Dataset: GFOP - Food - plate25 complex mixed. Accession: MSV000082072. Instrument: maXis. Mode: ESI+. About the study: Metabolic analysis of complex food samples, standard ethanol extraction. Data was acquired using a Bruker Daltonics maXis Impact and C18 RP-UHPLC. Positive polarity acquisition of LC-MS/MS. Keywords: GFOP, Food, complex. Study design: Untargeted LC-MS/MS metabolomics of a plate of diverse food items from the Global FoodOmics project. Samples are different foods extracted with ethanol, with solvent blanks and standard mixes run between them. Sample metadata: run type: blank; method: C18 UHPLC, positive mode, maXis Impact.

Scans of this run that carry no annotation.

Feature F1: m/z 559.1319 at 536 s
mz: 559.1321, 356.0686, 301.0590, 300.0639, 224.0610, 223.0674
abundance: 100, 4, 5, 6, 5, 9

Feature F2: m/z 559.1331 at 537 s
mz: 559.1326, 357.0609, 356.0691, 301.0465, 300.0596, 299.0617, 287.0080, 227.0401, 225.0605, 224.0674
abundance: 100, 5, 4, 3, 5, 4, 3, 4, 10, 3

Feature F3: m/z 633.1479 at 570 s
mz: 633.1488, 373.1073, 371.0999, 358.0696, 357.0676, 356.0699, 355.0683, 301.0596, 299.0597, 297.0828, 288.0082, 287.0038, 286.0096, 285.0096, 227.0416, 225.0465, 224.0640, 223.0637
abundance: 100, 3, 3, 5, 16, 6, 6, 5, 5, 2, 3, 2, 2, 4, 2, 5, 2, 4

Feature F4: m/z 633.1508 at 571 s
mz: 633.1505, 373.0972, 358.0723, 357.0682, 356.0681, 355.0722, 301.0577, 300.0659, 299.0607, 287.0074, 286.0083, 285.0093, 281.0558, 227.0386, 226.0469, 225.0596, 223.0629
abundance: 100, 5, 4, 16, 8, 10, 6, 6, 9, 4, 6, 5, 4, 4, 3, 3, 6

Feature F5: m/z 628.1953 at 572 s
mz: 371.1023, 360.0318, 359.0231, 357.0700, 356.0702, 355.0703, 341.0201, 301.0551, 299.0631, 286.0119, 285.0086, 281.0472, 267.0016, 225.0425, 224.0634, 223.0619, 167.0584, 149.0420
abundance: 10, 11, 24, 14, 32, 100, 12, 10, 57, 11, 32, 11, 12, 15, 14, 49, 11, 8

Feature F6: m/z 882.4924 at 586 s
mz: 882.4891, 880.4737, 577.5159, 307.9879, 306.9813, 305.9807, 303.9880, 283.9993, 283.0185, 104.1099
abundance: 54, 9, 6, 4, 21, 100, 3, 4, 7, 4

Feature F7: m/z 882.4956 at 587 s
mz: 882.4893, 880.4911, 603.5359, 578.5237, 577.5193, 307.9853, 306.9808, 305.9806, 303.9875, 289.9831, 283.0200, 104.1066
abundance: 43, 5, 3, 2, 4, 2, 16, 100, 5, 3, 5, 3

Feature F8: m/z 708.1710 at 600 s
mz: 708.1700, 431.0874, 373.1012, 362.0257, 361.0224, 358.0679, 357.0674, 356.0687, 355.0722, 301.0628
abundance: 100, 4, 7, 5, 6, 5, 9, 5, 6, 8

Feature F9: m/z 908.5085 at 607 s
mz: 908.5078, 906.4921, 603.5451, 307.9844, 306.9823, 305.9803, 303.9842
abundance: 37, 10, 4, 4, 17, 100, 4

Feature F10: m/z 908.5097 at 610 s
mz: 908.5095, 906.5024, 821.6329, 433.2289, 307.9836, 306.9827, 305.9806, 303.9822, 289.9875
abundance: 56, 11, 4, 4, 4, 16, 100, 6, 3

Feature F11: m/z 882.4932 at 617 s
mz: 882.4947, 880.4815, 603.5273, 577.5157, 306.9833, 305.9802, 303.9859, 283.9979, 104.1083
abundance: 41, 3, 3, 5, 18, 100, 5, 6, 5

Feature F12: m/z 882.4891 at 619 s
mz: 882.4929, 880.4872, 603.5359, 577.5121, 307.9837, 306.9809, 305.9804, 303.9818, 283.9966, 283.0185
abundance: 50, 3, 6, 3, 3, 18, 100, 5, 3, 6

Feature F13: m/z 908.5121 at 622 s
mz: 908.5059, 906.4958, 891.6987, 307.9840, 306.9796, 305.9808, 303.9850, 257.9619
abundance: 31, 6, 5, 5, 19, 100, 7, 3

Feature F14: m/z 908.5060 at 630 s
mz: 908.5085, 906.5057, 891.7030, 822.6217, 821.6221, 307.9848, 306.9794, 305.9806, 303.9864
abundance: 52, 8, 5, 6, 8, 4, 22, 100, 6

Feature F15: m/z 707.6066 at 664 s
mz: 707.6064, 705.5861, 607.3952, 203.0523
abundance: 100, 3, 2, 1

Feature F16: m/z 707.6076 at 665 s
mz: 707.6058, 705.5945, 664.4440, 663.4546, 607.3903, 552.3292, 551.3249, 495.2635, 203.0560
abundance: 100, 10, 5, 9, 12, 5, 9, 9, 4

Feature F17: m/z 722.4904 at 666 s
mz: 686.4410, 685.4352, 665.4549, 664.4615, 663.4540, 625.5250, 609.4046, 608.3940, 607.3922, 553.3336, 552.3356, 551.3293, 496.2728, 495.2679, 309.2959, 308.2944
abundance: 27, 100, 6, 23, 47, 6, 6, 29, 84, 6, 25, 89, 17, 57, 9, 12

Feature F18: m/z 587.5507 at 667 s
mz: 587.5486, 558.0142
abundance: 100, 5

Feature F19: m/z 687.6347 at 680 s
mz: 687.6395, 685.4362
abundance: 100, 99

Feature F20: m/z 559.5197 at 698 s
mz: 559.5170, 557.5040, 557.4445
abundance: 100, 25, 6

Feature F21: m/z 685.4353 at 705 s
mz: 685.4358
abundance: 100

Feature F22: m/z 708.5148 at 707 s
mz: 708.5060, 687.4664, 666.4632, 665.4525, 664.4571, 663.4541, 609.4022, 608.3963, 607.3921, 553.3408, 552.3312, 551.3312, 496.2680, 495.2628, 439.2030
abundance: 7, 7, 5, 11, 42, 81, 11, 39, 100, 9, 28, 81, 28, 72, 10

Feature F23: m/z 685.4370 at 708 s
mz: 685.4365
abundance: 100

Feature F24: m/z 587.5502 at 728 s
mz: 587.5499, 585.5481
abundance: 100, 2

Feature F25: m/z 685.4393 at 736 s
mz: 685.6436, 685.4402
abundance: 4, 100

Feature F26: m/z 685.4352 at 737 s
mz: 685.4376, 685.3386
abundance: 100, 4

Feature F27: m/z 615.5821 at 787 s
mz: 615.5783, 365.1068, 107.9675
abundance: 100, 5, 5
